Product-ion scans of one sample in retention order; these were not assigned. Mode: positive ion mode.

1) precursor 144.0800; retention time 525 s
88.1190 / 63 | 98.0869 / 602 | 99.1044 / 194
100.9066 / 177 | 102.1280 / 139 | 103.0996 / 70
109.0098 / 49 | 112.1421 / 1000 | 115.1096 / 50
116.1589 / 291 | 117.1328 / 239 | 126.1054 / 411
127.0261 / 990 | 128.1312 / 42

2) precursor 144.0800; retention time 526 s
88.0917 / 132 | 100.0509 / 82 | 101.1061 / 198
111.0556 / 54 | 112.0639 / 854 | 113.1423 / 48
114.1211 / 33 | 115.0685 / 49 | 117.0630 / 859
118.0907 / 75 | 127.1222 / 1000 | 127.9166 / 41

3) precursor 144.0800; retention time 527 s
98.1269 / 360 | 99.0770 / 277 | 101.0743 / 112
103.1320 / 33 | 112.1467 / 494 | 116.1470 / 154
117.1292 / 282 | 126.1144 / 261 | 127.1271 / 1000

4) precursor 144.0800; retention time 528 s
84.0579 / 112 | 101.0492 / 85 | 116.1410 / 157
117.1270 / 155 | 126.1068 / 58 | 127.1318 / 1000

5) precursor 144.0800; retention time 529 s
85.0163 / 40 | 88.0896 / 36 | 99.1166 / 295
101.0253 / 65 | 112.1514 / 357 | 112.9453 / 37
115.1388 / 39 | 116.1361 / 59 | 126.1377 / 138
127.0147 / 1000

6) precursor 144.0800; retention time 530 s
80.0506 / 39 | 85.0194 / 60 | 100.0203 / 51
101.1255 / 68 | 115.0187 / 58 | 116.1144 / 175
126.1188 / 190 | 127.0866 / 1000

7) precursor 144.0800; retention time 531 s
85.0854 / 52 | 99.0629 / 265 | 100.9355 / 36
112.0953 / 338 | 113.0921 / 55 | 116.1569 / 60
117.1087 / 211 | 126.0952 / 146 | 127.1102 / 1000

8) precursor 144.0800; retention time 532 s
98.1314 / 304 | 101.0515 / 141 | 111.1021 / 72
112.1383 / 472 | 115.0992 / 48 | 116.1407 / 154
117.1597 / 375 | 127.0237 / 1000

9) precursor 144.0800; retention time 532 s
98.1253 / 269 | 99.1087 / 291 | 111.0116 / 39
116.1428 / 127 | 126.1014 / 131 | 127.0707 / 1000

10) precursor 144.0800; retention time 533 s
99.1216 / 173 | 101.0777 / 49 | 112.1079 / 293
126.1276 / 126 | 127.0343 / 1000

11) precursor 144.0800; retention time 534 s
98.1072 / 166 | 99.0980 / 251 | 101.0699 / 57
112.0841 / 243 | 115.1318 / 34 | 117.1445 / 117
126.1350 / 136 | 127.0532 / 1000

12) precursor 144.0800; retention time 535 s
101.0822 / 59 | 102.1355 / 38 | 112.1312 / 308
116.1321 / 78 | 117.1584 / 79 | 126.1474 / 136
127.0849 / 1000

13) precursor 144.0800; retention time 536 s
84.0806 / 141 | 85.1045 / 57 | 99.0694 / 333
101.0712 / 123 | 102.1321 / 81 | 110.9621 / 32
112.0867 / 330 | 126.1004 / 152 | 127.0344 / 1000

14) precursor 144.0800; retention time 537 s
84.1086 / 89 | 85.1153 / 56 | 98.1088 / 170
99.1298 / 274 | 101.1082 / 63 | 112.0794 / 307
115.0766 / 34 | 126.1199 / 108 | 127.0548 / 1000

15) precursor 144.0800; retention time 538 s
84.0554 / 177 | 85.0387 / 58 | 98.0955 / 292
99.0686 / 269 | 101.0258 / 79 | 102.0709 / 48
111.1384 / 33 | 112.1153 / 395 | 113.0338 / 63
115.0148 / 65 | 116.1377 / 106 | 117.1131 / 48
126.0732 / 165 | 127.0295 / 1000

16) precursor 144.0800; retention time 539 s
98.0973 / 285 | 99.0426 / 356 | 101.0133 / 115
102.1036 / 61 | 112.0903 / 401 | 115.1051 / 50
116.1485 / 136 | 117.1320 / 44 | 126.0763 / 200
127.0565 / 1000

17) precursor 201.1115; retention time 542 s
101.1223 / 38 | 111.0675 / 262 | 129.0810 / 927
147.0935 / 65 | 155.0621 / 44 | 169.0671 / 71
170.9744 / 44 | 173.1387 / 51 | 183.1128 / 1000
186.1076 / 31

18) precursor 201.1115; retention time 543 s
101.1076 / 51 | 111.0826 / 271 | 129.0793 / 905
147.0717 / 77 | 155.0072 / 56 | 157.0195 / 48
165.0906 / 36 | 169.0552 / 87 | 173.0751 / 33
183.0670 / 1000 | 186.1241 / 33

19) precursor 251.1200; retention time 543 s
191.0241 / 54 | 205.0306 / 102 | 207.0577 / 52
209.0783 / 42 | 218.9526 / 189 | 222.9635 / 1000
233.1143 / 146

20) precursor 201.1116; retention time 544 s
111.1124 / 270 | 129.0628 / 940 | 147.0995 / 77
155.0508 / 56 | 157.0915 / 36 | 169.0371 / 66
171.0556 / 52 | 173.0793 / 40 | 183.1180 / 1000
186.1286 / 46

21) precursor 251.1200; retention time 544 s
191.0373 / 52 | 204.9935 / 94 | 207.1233 / 50
209.1804 / 51 | 218.9981 / 200 | 223.0189 / 1000
233.1351 / 133 | 237.0874 / 35

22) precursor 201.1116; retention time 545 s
101.0749 / 39 | 111.0549 / 266 | 129.0843 / 867
147.0636 / 61 | 155.0580 / 46 | 169.0121 / 84
171.0097 / 32 | 173.0560 / 38 | 183.0807 / 1000

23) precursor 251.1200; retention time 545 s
191.0094 / 64 | 205.0424 / 80 | 207.0093 / 44
209.0297 / 51 | 218.9787 / 214 | 222.9994 / 1000
233.1253 / 146

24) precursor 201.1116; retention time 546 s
111.0824 / 275 | 129.0764 / 912 | 147.0992 / 68
155.0693 / 59 | 156.9900 / 39 | 169.0629 / 80
171.0326 / 38 | 183.1097 / 1000 | 186.0820 / 42

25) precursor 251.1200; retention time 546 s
191.1303 / 44 | 205.0621 / 78 | 207.0938 / 56
209.1201 / 37 | 219.0294 / 237 | 223.0125 / 1000
233.1369 / 128

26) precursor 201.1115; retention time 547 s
111.0750 / 283 | 129.0621 / 872 | 147.0368 / 79
155.0605 / 58 | 157.1388 / 30 | 169.0865 / 48
173.0664 / 30 | 183.0821 / 1000 | 186.0990 / 35

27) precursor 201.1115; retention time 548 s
101.0821 / 38 | 111.0753 / 258 | 129.0716 / 900
147.0696 / 67 | 155.0473 / 54 | 165.1861 / 31
169.0860 / 74 | 171.0061 / 37 | 173.1405 / 50
183.1138 / 1000

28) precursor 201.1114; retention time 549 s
101.1117 / 39 | 111.1024 / 253 | 129.0963 / 867
147.0308 / 82 | 155.1004 / 57 | 169.0580 / 57
171.0830 / 34 | 173.2094 / 49 | 183.1036 / 1000
185.9624 / 31

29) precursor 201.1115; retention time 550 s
111.1037 / 250 | 129.0710 / 861 | 147.1031 / 63
155.0605 / 61 | 157.0456 / 31 | 169.0164 / 73
171.0655 / 30 | 173.0721 / 40 | 183.1104 / 1000
186.2040 / 36

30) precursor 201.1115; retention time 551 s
111.0523 / 271 | 129.0376 / 896 | 147.0581 / 63
155.1024 / 53 | 157.0070 / 32 | 169.0096 / 61
170.9962 / 32 | 173.0951 / 37 | 183.1188 / 1000

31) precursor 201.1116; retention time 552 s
111.1146 / 252 | 129.0774 / 942 | 147.0960 / 70
155.0981 / 49 | 157.0887 / 33 | 169.1551 / 68
171.0099 / 46 | 173.2140 / 35 | 183.1145 / 1000

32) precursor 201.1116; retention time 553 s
111.0847 / 242 | 129.0750 / 821 | 147.1023 / 51
155.0524 / 51 | 169.0794 / 63 | 170.9278 / 35
173.1312 / 33 | 183.1195 / 1000

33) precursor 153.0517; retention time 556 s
93.0777 / 85 | 95.1247 / 47 | 107.1072 / 156
109.1237 / 74 | 111.1292 / 137 | 121.0578 / 1000
125.0988 / 398 | 135.1150 / 732 | 136.0430 / 56
139.0970 / 47

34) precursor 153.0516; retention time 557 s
93.0806 / 101 | 107.1259 / 142 | 111.0949 / 151
121.0132 / 1000 | 125.0734 / 407 | 135.0335 / 728
136.0927 / 31 | 139.0483 / 58

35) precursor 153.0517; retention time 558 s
81.0838 / 33 | 95.1294 / 52 | 107.1217 / 160
121.1132 / 1000 | 123.1226 / 51 | 125.1691 / 341
135.0863 / 729 | 136.1498 / 48 | 139.0454 / 67

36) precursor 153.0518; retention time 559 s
95.1311 / 32 | 107.1055 / 125 | 111.1456 / 173
121.0575 / 1000 | 123.0170 / 38 | 125.1112 / 463
135.0649 / 728 | 136.1472 / 43 | 139.0729 / 67

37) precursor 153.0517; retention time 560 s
81.1069 / 39 | 95.0740 / 63 | 109.1266 / 80
111.0872 / 166 | 121.0738 / 1000 | 123.0531 / 37
125.0963 / 374 | 135.0854 / 782 | 136.1581 / 37
139.0959 / 82

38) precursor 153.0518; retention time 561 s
93.0697 / 124 | 97.1123 / 47 | 111.0917 / 127
121.0562 / 1000 | 125.1118 / 362 | 135.0553 / 710
136.1681 / 37 | 138.9972 / 64

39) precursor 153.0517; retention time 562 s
83.0701 / 35 | 95.1030 / 42 | 107.1130 / 133
111.1150 / 134 | 121.0795 / 1000 | 123.0162 / 38
125.1157 / 354 | 135.0712 / 604 | 136.1330 / 35
139.0808 / 57

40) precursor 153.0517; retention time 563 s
83.1139 / 33 | 93.1058 / 82 | 107.1118 / 140
109.0782 / 63 | 111.0982 / 160 | 121.0466 / 1000
125.0639 / 346 | 135.0398 / 696 | 136.0607 / 48
139.0830 / 96

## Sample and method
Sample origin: Homo sapiens
Mass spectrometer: LTQ Orbitrap Velos (Thermo Scientific)
Study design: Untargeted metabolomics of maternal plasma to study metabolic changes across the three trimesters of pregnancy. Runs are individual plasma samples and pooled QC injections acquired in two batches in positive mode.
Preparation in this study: Plasma extraction, reverse phase LC-MS on LTQ Orbitrap Velos, positive electrospray ionization, two analytical batches with pooled QC injections.
Material: maternal plasma
Study: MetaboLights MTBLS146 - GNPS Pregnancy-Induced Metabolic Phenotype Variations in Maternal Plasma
